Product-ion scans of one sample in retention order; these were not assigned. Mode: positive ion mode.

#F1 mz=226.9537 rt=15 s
90.974 | 43
128.950 | 23
137.074 | 5
158.964 | 100
159.964 | 18
163.949 | 15
184.963 | 8
186.962 | 9
204.969 | 12
207.917 | 16
224.947 | 10
226.954 | 8

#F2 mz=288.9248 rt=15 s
116.103 | 37
140.072 | 38
183.006 | 21
192.980 | 24
206.137 | 46
218.921 | 50
219.059 | 18
219.935 | 22
220.934 | 41
221.937 | 25
240.913 | 30
249.157 | 25
252.166 | 28
273.218 | 35
278.164 | 42
287.072 | 12
287.165 | 100
287.203 | 32
288.922 | 29

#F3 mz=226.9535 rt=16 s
158.963 | 100
159.159 | 4
172.091 | 6
180.102 | 10
184.019 | 15
188.970 | 11
225.085 | 21
226.954 | 30

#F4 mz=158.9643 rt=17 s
115.051 | 3
117.040 | 11
121.028 | 8
133.030 | 8
157.045 | 7
157.082 | 100

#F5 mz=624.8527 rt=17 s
142.936 | 61
190.950 | 34
256.819 | 48
287.145 | 33
331.163 | 36
354.888 | 37
404.822 | 38
419.226 | 45
442.127 | 39
464.140 | 34
465.122 | 34
507.281 | 100
536.939 | 37
539.172 | 48
548.649 | 37
553.060 | 39
553.189 | 35
555.088 | 38
559.186 | 39
560.179 | 38
596.207 | 61
596.703 | 45

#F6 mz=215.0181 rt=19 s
114.085 | 2
115.067 | 2
119.133 | 5
125.987 | 7
157.083 | 26
159.083 | 6
171.127 | 6
173.001 | 6
177.010 | 7
178.075 | 2
183.871 | 3
205.924 | 4
213.075 | 7
215.016 | 100

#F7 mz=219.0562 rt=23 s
154.072 | 32
157.079 | 20
161.092 | 17
171.022 | 5
176.983 | 21
194.983 | 19
200.971 | 30
201.948 | 18
217.107 | 100

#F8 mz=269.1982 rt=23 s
95.082 | 52
117.082 | 42
117.934 | 37
135.102 | 91
146.975 | 49
158.938 | 30
179.024 | 28
206.086 | 37
223.062 | 45
225.064 | 35
227.038 | 26
229.035 | 50
229.159 | 100
240.971 | 27
243.063 | 35
245.065 | 60
249.131 | 35
251.108 | 28
251.199 | 35
253.127 | 27
266.961 | 34
267.205 | 16

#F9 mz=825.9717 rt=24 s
175.992 | 25
180.872 | 29
245.888 | 22
263.917 | 26
266.893 | 30
320.907 | 34
321.920 | 21
322.935 | 25
334.887 | 23
353.928 | 27
389.943 | 27
423.373 | 38
467.922 | 33
563.913 | 24
581.942 | 22
610.900 | 25
612.952 | 25
614.811 | 23
729.928 | 30
795.864 | 30
822.996 | 22
825.963 | 100

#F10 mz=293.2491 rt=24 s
102.089 | 6
114.941 | 4
132.062 | 5
135.114 | 6
157.083 | 100
158.090 | 5
160.062 | 22
160.132 | 31
161.062 | 5
161.134 | 9
203.935 | 3
213.014 | 3
225.000 | 4
250.938 | 3
273.217 | 9
274.218 | 4
291.215 | 5

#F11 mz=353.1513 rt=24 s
112.988 | 21
115.006 | 21
136.997 | 18
157.084 | 15
192.004 | 19
195.069 | 15
199.170 | 18
219.053 | 100
220.055 | 21
221.050 | 15
229.105 | 18
235.037 | 19
237.062 | 23
238.068 | 18
251.010 | 15
263.078 | 18
290.907 | 20
307.145 | 16
308.144 | 23
310.019 | 18
311.155 | 15
337.016 | 29

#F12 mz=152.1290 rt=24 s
96.029 | 27
108.069 | 26
110.001 | 25
111.945 | 22
114.980 | 20
117.088 | 23
119.054 | 26
125.050 | 24
132.017 | 22
132.044 | 23
132.106 | 26
133.103 | 22
134.034 | 18
135.099 | 49
137.069 | 13
137.115 | 16
150.113 | 100
152.132 | 20

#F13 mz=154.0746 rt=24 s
117.089 | 14
132.012 | 16
133.015 | 16
133.052 | 40
135.101 | 100
136.103 | 34
140.041 | 16
154.073 | 56

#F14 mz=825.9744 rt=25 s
157.083 | 63
252.934 | 88
263.913 | 100
291.987 | 63
315.958 | 67
339.890 | 92
353.932 | 77
355.911 | 62
357.899 | 82
449.914 | 78
451.025 | 72
451.929 | 65
488.969 | 65
496.912 | 65
534.851 | 73
619.458 | 88
631.000 | 67
658.954 | 72
695.005 | 82
695.965 | 72
744.608 | 65
783.969 | 78

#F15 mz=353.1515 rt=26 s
110.982 | 17
112.987 | 30
115.010 | 18
132.010 | 20
160.127 | 18
173.042 | 17
189.098 | 20
218.176 | 18
219.055 | 100
220.053 | 20
221.066 | 18
222.026 | 23
231.040 | 17
231.103 | 20
237.062 | 27
252.007 | 24
293.017 | 30
307.143 | 28
308.144 | 18
309.144 | 32
319.263 | 18
351.281 | 21

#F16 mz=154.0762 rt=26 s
96.031 | 23
105.035 | 47
117.091 | 22
125.049 | 31
125.098 | 28
134.055 | 86
135.101 | 69
136.104 | 25
147.896 | 10
152.044 | 29
152.104 | 20
152.128 | 25
154.073 | 100

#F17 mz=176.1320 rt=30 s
115.003 | 41
116.968 | 38
124.955 | 38
126.954 | 34
129.016 | 39
132.002 | 40
150.016 | 47
154.072 | 100
158.120 | 81
158.958 | 43
162.112 | 45
162.964 | 31
166.039 | 42

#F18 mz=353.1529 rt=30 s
110.974 | 35
112.988 | 31
149.035 | 39
161.816 | 37
171.035 | 30
189.041 | 69
191.058 | 43
209.074 | 36
219.053 | 100
228.046 | 39
237.066 | 31
238.067 | 39
240.054 | 31
251.010 | 32
257.221 | 37
263.081 | 31
285.092 | 44
307.143 | 57
308.172 | 42
309.035 | 41
311.004 | 34
351.301 | 34

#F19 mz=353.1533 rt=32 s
113.006 | 11
117.960 | 15
129.030 | 13
151.016 | 14
160.139 | 11
161.993 | 11
173.043 | 14
177.017 | 20
189.041 | 15
191.062 | 19
195.152 | 12
210.033 | 11
219.055 | 100
220.056 | 15
280.071 | 13
281.098 | 13
286.888 | 12
307.141 | 28
308.144 | 16
310.026 | 12
337.016 | 12
351.282 | 13

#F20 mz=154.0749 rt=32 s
87.035 | 4
95.084 | 14
112.989 | 13
113.960 | 21
115.007 | 15
117.090 | 32
119.093 | 13
125.045 | 19
133.018 | 19
133.048 | 20
134.058 | 34
135.024 | 5
135.098 | 66
135.121 | 12
135.927 | 12
136.103 | 17
136.927 | 13
150.050 | 18
150.096 | 11
152.043 | 14
152.122 | 14
154.075 | 100

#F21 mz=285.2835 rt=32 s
115.074 | 77
154.086 | 30
183.973 | 88
195.110 | 58
195.171 | 60
199.170 | 77
209.189 | 79
215.048 | 88
223.142 | 88
225.221 | 100
226.960 | 46
228.789 | 21
239.149 | 61
241.036 | 89
244.228 | 37
245.109 | 61
248.249 | 53
274.805 | 11
283.099 | 81
283.280 | 58

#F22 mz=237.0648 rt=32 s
112.995 | 62
130.974 | 30
133.015 | 41
147.115 | 46
189.026 | 55
195.027 | 36
195.127 | 36
197.024 | 33
205.011 | 34
207.030 | 58
214.052 | 48
219.056 | 100
220.058 | 36
233.150 | 68
235.028 | 36
235.171 | 14
235.202 | 58

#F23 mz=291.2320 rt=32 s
112.075 | 5
133.075 | 6
140.131 | 4
142.123 | 9
146.115 | 3
156.073 | 4
157.083 | 100
157.114 | 3
158.087 | 8
158.108 | 7
159.088 | 4
160.127 | 4
182.976 | 4
206.990 | 4
207.987 | 5
217.160 | 4
227.184 | 4
273.215 | 12
275.009 | 4
282.885 | 3
289.216 | 4
291.230 | 5

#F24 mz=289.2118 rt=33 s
142.123 | 8
144.097 | 7
146.112 | 11
156.093 | 6
157.083 | 100
157.124 | 7
158.084 | 5
158.121 | 7
162.074 | 7
172.919 | 7
205.022 | 5
207.150 | 9
210.968 | 6
232.958 | 6
245.087 | 6
246.100 | 6
251.751 | 4
253.247 | 7
271.015 | 5
273.230 | 5
274.218 | 5
289.214 | 7

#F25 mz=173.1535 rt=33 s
98.980 | 45
109.097 | 48
128.950 | 42
129.018 | 45
130.117 | 40
146.125 | 44
151.024 | 44
154.073 | 100
156.100 | 50
157.958 | 42
158.118 | 58
170.165 | 46
171.155 | 44

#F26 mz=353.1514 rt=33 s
112.987 | 8
115.001 | 9
115.950 | 9
130.997 | 8
142.121 | 8
149.125 | 9
157.082 | 9
171.038 | 8
209.071 | 9
219.054 | 100
220.057 | 17
220.182 | 10
237.067 | 24
238.070 | 8
241.054 | 9
251.004 | 14
257.096 | 10
266.049 | 9
293.008 | 8
307.141 | 46
308.152 | 9
351.290 | 10

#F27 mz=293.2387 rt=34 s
140.112 | 11
156.970 | 11
157.082 | 100
158.087 | 31
159.010 | 13
160.060 | 16
160.131 | 85
162.056 | 15
162.137 | 16
165.993 | 11
197.953 | 10
201.073 | 13
216.027 | 13
221.972 | 16
245.994 | 11
251.975 | 10
273.221 | 29
274.214 | 13

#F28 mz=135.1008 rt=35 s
96.029 | 100
98.092 | 52
113.961 | 67
114.041 | 71
115.983 | 64
116.100 | 91
117.952 | 81
129.974 | 55
133.073 | 55

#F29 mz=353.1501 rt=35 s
112.986 | 48
115.003 | 28
171.028 | 28
174.059 | 21
195.998 | 24
207.870 | 20
218.179 | 28
219.055 | 100
220.061 | 17
236.043 | 24
237.064 | 45
248.937 | 21
257.102 | 19
263.084 | 17
267.043 | 20
292.933 | 17
307.134 | 38
308.151 | 21
308.969 | 23
315.070 | 19
351.309 | 32
353.148 | 20

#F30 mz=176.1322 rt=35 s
89.102 | 5
114.092 | 35
115.005 | 42
116.010 | 17
116.103 | 50
128.100 | 33
129.014 | 33
135.043 | 31
141.960 | 37
145.968 | 33
146.120 | 30
148.036 | 16
154.071 | 44
158.011 | 33
158.116 | 29
158.961 | 100
159.119 | 30

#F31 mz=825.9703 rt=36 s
185.902 | 19
221.951 | 19
236.960 | 23
245.889 | 23
247.891 | 20
250.890 | 21
263.898 | 19
265.909 | 22
315.940 | 22
331.940 | 22
360.997 | 19
440.956 | 19
560.874 | 21
582.900 | 19
583.977 | 22
588.056 | 24
667.012 | 22
669.147 | 36
676.962 | 21
694.967 | 24
695.928 | 21
825.971 | 100

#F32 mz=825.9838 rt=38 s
157.084 | 72
288.049 | 79
295.099 | 72
484.892 | 100
504.066 | 56
541.049 | 51
562.917 | 74
571.689 | 77
572.965 | 74
592.959 | 65
636.977 | 49
657.483 | 63
671.455 | 61
691.928 | 58
692.122 | 54
695.975 | 54
701.371 | 63
712.949 | 68
716.609 | 68
761.930 | 65
768.794 | 46
822.996 | 53

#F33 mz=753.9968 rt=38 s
157.079 | 47
227.935 | 43
323.110 | 35
354.921 | 52
367.025 | 41
377.916 | 34
401.098 | 39
408.899 | 48
427.016 | 33
447.915 | 29
456.871 | 25
495.986 | 39
496.025 | 27
512.067 | 39
589.500 | 35
601.074 | 35
623.033 | 31
711.963 | 100
712.003 | 26
712.954 | 35
713.961 | 61
718.848 | 28

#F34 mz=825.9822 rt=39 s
157.082 | 79
228.879 | 75
243.898 | 82
245.939 | 100
338.911 | 75
339.912 | 100
355.915 | 84
360.883 | 91
360.928 | 82
360.955 | 79
378.903 | 86
449.926 | 68
467.952 | 71
469.913 | 89
490.933 | 70
495.923 | 70
535.739 | 71
594.904 | 79
598.364 | 77
599.952 | 80
673.954 | 75
692.661 | 68

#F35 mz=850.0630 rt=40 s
175.994 | 46
205.179 | 51
227.938 | 61
228.903 | 57
290.923 | 45
291.942 | 46
314.050 | 56
320.921 | 62
359.950 | 48
416.933 | 54
431.945 | 44
472.946 | 54
510.915 | 43
525.709 | 40
570.857 | 43
675.317 | 45
676.962 | 41
807.996 | 41
809.008 | 100
827.465 | 45
847.950 | 46
850.051 | 52

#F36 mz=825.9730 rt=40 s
149.945 | 20
150.975 | 23
183.922 | 20
229.925 | 24
239.959 | 19
245.894 | 49
262.823 | 24
263.909 | 18
265.902 | 23
266.887 | 36
316.782 | 19
336.903 | 19
337.905 | 20
360.898 | 20
390.910 | 22
449.923 | 21
543.950 | 28
562.917 | 19
581.929 | 23
598.963 | 21
681.874 | 24
825.961 | 100

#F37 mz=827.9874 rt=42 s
157.079 | 16
157.097 | 23
221.954 | 16
229.925 | 18
243.896 | 21
247.936 | 22
284.890 | 22
284.991 | 18
317.884 | 21
355.926 | 20
411.946 | 17
451.912 | 22
493.768 | 24
563.908 | 19
579.949 | 21
581.963 | 17
583.923 | 18
599.937 | 23
624.066 | 23
693.127 | 19
711.923 | 18
825.961 | 100

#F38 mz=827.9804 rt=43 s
223.957 | 35
245.935 | 41
247.889 | 35
263.100 | 44
273.898 | 51
284.903 | 39
299.918 | 35
312.870 | 35
361.965 | 41
411.938 | 45
449.829 | 36
461.274 | 42
470.931 | 42
472.902 | 45
494.949 | 38
540.031 | 46
581.920 | 42
677.956 | 39
693.111 | 35
824.497 | 41
825.965 | 100
826.052 | 43

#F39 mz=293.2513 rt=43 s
112.069 | 24
141.103 | 19
150.975 | 26
157.081 | 100
157.117 | 27
158.085 | 18
158.116 | 24
159.086 | 14
160.131 | 81
161.138 | 25
177.990 | 13
206.026 | 15
226.873 | 14
235.925 | 28
236.914 | 20
252.968 | 21
273.217 | 16
274.219 | 22
291.229 | 17

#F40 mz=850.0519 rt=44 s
162.987 | 96
175.982 | 100
184.089 | 89
297.943 | 80
358.679 | 80
383.023 | 59
411.934 | 59
431.952 | 70
453.936 | 93
501.023 | 85
503.936 | 93
521.943 | 59
523.963 | 65
583.991 | 72
615.985 | 80
618.882 | 70
635.948 | 61
755.943 | 68
807.994 | 80
809.007 | 98
813.717 | 85
847.933 | 89

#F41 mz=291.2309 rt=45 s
98.052 | 11
106.945 | 8
140.102 | 7
157.082 | 100
158.088 | 9
158.111 | 9
159.088 | 12
160.132 | 45
161.145 | 11
179.933 | 9
207.982 | 9
209.010 | 11
251.972 | 13
252.959 | 8
259.152 | 9
262.893 | 8
271.016 | 9
271.208 | 9
273.223 | 26
274.221 | 12
289.161 | 8
289.202 | 11

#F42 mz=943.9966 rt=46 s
340.000 | 23
514.894 | 12
571.846 | 23
614.820 | 26
615.734 | 18
643.598 | 17
675.813 | 16
675.922 | 11
685.964 | 21
705.017 | 18
720.401 | 15
746.628 | 19
786.974 | 18
795.145 | 12
826.796 | 13
835.360 | 23
840.913 | 15
843.691 | 20
907.619 | 17
907.817 | 14
941.280 | 17
943.996 | 100

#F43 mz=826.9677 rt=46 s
157.082 | 57
183.908 | 41
210.919 | 34
245.889 | 70
247.895 | 39
250.947 | 38
263.900 | 37
265.909 | 35
305.909 | 47
317.889 | 37
337.897 | 43
357.903 | 100
358.913 | 34
440.739 | 42
448.910 | 33
449.912 | 53
467.914 | 38
675.007 | 35
692.955 | 33
695.933 | 37
711.934 | 33
790.058 | 39

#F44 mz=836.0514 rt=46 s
157.078 | 100
206.206 | 11
312.782 | 44
378.817 | 70
392.904 | 81
425.849 | 9
433.339 | 52
489.418 | 15
549.957 | 67
563.965 | 96
564.769 | 35
565.961 | 81
617.814 | 76
643.048 | 85
664.851 | 24
673.482 | 59
719.317 | 48
747.923 | 85
823.904 | 61
826.704 | 63

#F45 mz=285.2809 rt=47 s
97.095 | 39
103.072 | 41
117.087 | 27
135.119 | 55
141.957 | 51
142.926 | 35
150.135 | 51
154.088 | 45
157.083 | 46
162.969 | 27
164.921 | 24
177.158 | 27
187.169 | 32
202.916 | 39
215.197 | 43
243.237 | 37
247.244 | 54
267.130 | 34
269.180 | 33
282.909 | 28
283.267 | 52
285.281 | 100

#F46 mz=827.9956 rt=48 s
372.919 | 14
413.256 | 10
443.944 | 7
464.867 | 9
469.926 | 16
482.431 | 15
544.878 | 12
567.861 | 13
578.871 | 10
580.970 | 15
583.924 | 6
603.334 | 12
674.960 | 13
684.339 | 16
698.244 | 16
700.181 | 5
769.721 | 11
783.924 | 7
824.023 | 12
825.338 | 6
825.971 | 100
826.430 | 6

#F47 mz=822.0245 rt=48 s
225.947 | 62
243.897 | 74
245.888 | 59
247.930 | 45
248.899 | 54
263.909 | 100
321.927 | 30
323.829 | 41
329.931 | 43
329.978 | 36
335.910 | 18
337.086 | 53
355.907 | 34
379.883 | 43
449.956 | 33
469.921 | 34
574.986 | 80
581.936 | 42
604.102 | 33
689.763 | 22
780.635 | 58
822.033 | 42

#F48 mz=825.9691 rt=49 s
157.080 | 19
222.088 | 17
245.894 | 19
262.913 | 18
272.931 | 19
299.931 | 20
306.849 | 21
333.155 | 18
337.908 | 23
355.911 | 24
359.912 | 25
375.915 | 21
407.893 | 21
433.927 | 19
563.956 | 20
577.986 | 24
579.968 | 20
657.973 | 21
691.918 | 19
693.971 | 19
823.038 | 28
825.967 | 100

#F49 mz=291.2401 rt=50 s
140.105 | 34
144.099 | 27
148.933 | 34
157.082 | 100
157.107 | 29
158.085 | 29
158.920 | 17
160.136 | 55
161.133 | 32
184.938 | 32
187.943 | 20
214.037 | 25
222.025 | 30
250.966 | 13
256.051 | 25
271.011 | 28
273.214 | 51
273.253 | 25
274.218 | 33
289.124 | 18
289.219 | 26
289.286 | 20

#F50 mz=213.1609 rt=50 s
114.954 | 43
128.984 | 34
153.104 | 35
157.084 | 30
169.104 | 40
173.152 | 44
190.988 | 31
195.990 | 30
198.138 | 39
213.158 | 100

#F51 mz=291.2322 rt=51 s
124.995 | 27
141.110 | 21
145.106 | 23
147.115 | 16
157.080 | 100
160.074 | 27
160.133 | 43
183.957 | 17
206.058 | 8
227.169 | 14
233.110 | 8
236.957 | 22
253.190 | 16
255.230 | 25
263.126 | 14
265.932 | 22
273.223 | 14
273.270 | 20
274.132 | 20
274.214 | 12
289.043 | 19
289.124 | 16

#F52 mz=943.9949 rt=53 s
157.084 | 19
158.958 | 10
230.184 | 5
480.007 | 9
529.915 | 16
581.771 | 9
603.441 | 16
630.919 | 7
654.353 | 17
668.276 | 16
668.400 | 9
676.961 | 13
708.672 | 14
763.005 | 12
817.882 | 5
835.750 | 11
854.672 | 7
857.997 | 7
862.795 | 13
921.035 | 7
932.928 | 7
943.992 | 100

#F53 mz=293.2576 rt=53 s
138.920 | 49
140.107 | 48
154.976 | 41
157.079 | 37
158.121 | 54
159.118 | 47
160.133 | 100
161.135 | 57
162.013 | 23
162.870 | 18
162.888 | 27
192.018 | 48
216.967 | 57
232.214 | 39
233.076 | 55
246.113 | 50
273.227 | 43
288.113 | 46
289.896 | 41
291.011 | 35

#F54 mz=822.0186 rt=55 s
211.940 | 66
264.888 | 100
272.931 | 89
335.910 | 87
355.910 | 75
357.903 | 53
358.893 | 68
379.650 | 57
417.932 | 55
444.884 | 55
449.917 | 70
469.915 | 94
470.896 | 68
486.257 | 64
564.934 | 55
577.981 | 89
581.936 | 87
583.933 | 49
593.405 | 100
693.934 | 62
702.789 | 58
721.987 | 77

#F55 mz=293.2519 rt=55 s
98.090 | 18
157.082 | 14
160.130 | 100
160.182 | 5
188.152 | 20
203.047 | 15
207.984 | 15
218.997 | 14
235.165 | 12
236.044 | 14
236.923 | 20
237.938 | 5
250.975 | 17
273.213 | 12
274.267 | 4
291.201 | 9
291.229 | 16

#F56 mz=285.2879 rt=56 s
101.056 | 64
104.077 | 56
111.079 | 54
133.089 | 65
157.079 | 68
158.123 | 49
165.087 | 61
190.985 | 69
191.142 | 56
200.881 | 67
209.194 | 90
224.955 | 76
226.255 | 51
226.964 | 100
239.983 | 94
241.032 | 61
243.237 | 86
243.259 | 51
244.944 | 47
265.244 | 57
267.179 | 46
268.262 | 83

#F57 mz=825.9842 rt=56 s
225.926 | 62
226.998 | 83
247.886 | 81
254.918 | 69
254.969 | 79
333.915 | 83
337.897 | 83
338.903 | 65
353.909 | 81
357.895 | 100
447.898 | 90
467.913 | 63
468.886 | 75
513.928 | 73
525.755 | 67
563.913 | 63
565.956 | 73
583.986 | 69
633.872 | 87
673.942 | 67
693.939 | 67
758.029 | 87

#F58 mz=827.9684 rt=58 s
135.995 | 30
245.879 | 23
247.894 | 24
250.912 | 27
260.958 | 20
263.903 | 24
266.890 | 23
297.936 | 28
335.898 | 20
357.916 | 27
357.944 | 21
376.906 | 29
377.726 | 24
429.903 | 23
467.943 | 27
471.929 | 23
581.930 | 24
583.942 | 24
705.894 | 21
733.846 | 27
825.971 | 100
827.960 | 99

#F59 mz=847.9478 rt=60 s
155.979 | 51
177.979 | 48
256.968 | 43
294.955 | 41
319.927 | 34
322.924 | 36
380.795 | 34
391.918 | 38
501.005 | 51
523.959 | 85
531.037 | 37
546.919 | 46
563.979 | 39
598.865 | 41
648.873 | 55
658.161 | 39
675.971 | 92
737.878 | 41
808.001 | 100
808.073 | 42
808.995 | 41
847.957 | 49

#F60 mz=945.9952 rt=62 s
157.079 | 12
666.195 | 8
764.765 | 8
804.282 | 9
805.834 | 7
818.912 | 16
841.986 | 14
862.917 | 8
876.790 | 6
920.570 | 8
921.989 | 5
943.196 | 6
943.624 | 7
943.988 | 100
944.070 | 12

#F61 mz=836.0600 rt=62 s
266.932 | 30
312.831 | 26
319.938 | 29
343.785 | 34
345.015 | 38
421.834 | 5
510.860 | 19
549.924 | 28
561.859 | 26
576.489 | 100
576.823 | 41
606.970 | 11
626.389 | 31
677.940 | 46
681.785 | 30
681.831 | 20
681.914 | 7
836.048 | 29

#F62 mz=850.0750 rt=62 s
90.922 | 3
502.908 | 12
571.702 | 24
643.945 | 36
655.963 | 18
675.983 | 17
681.821 | 11
730.701 | 26
740.972 | 29
751.659 | 25
776.658 | 32
789.996 | 23
799.886 | 23
800.325 | 15
807.997 | 100
808.107 | 24
808.991 | 23
810.665 | 16
819.693 | 20
847.938 | 15

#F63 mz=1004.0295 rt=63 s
320.903 | 24
354.793 | 36
453.948 | 43
497.826 | 29
535.255 | 45
552.812 | 31
696.720 | 25
733.749 | 23
739.576 | 44
812.752 | 15
835.417 | 32
846.675 | 19
851.917 | 23
857.915 | 19
891.285 | 35
912.739 | 17
922.008 | 25
922.473 | 16
943.984 | 100
945.003 | 27
945.026 | 35
946.009 | 31

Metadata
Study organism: Homo sapiens
MS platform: maXis
Project: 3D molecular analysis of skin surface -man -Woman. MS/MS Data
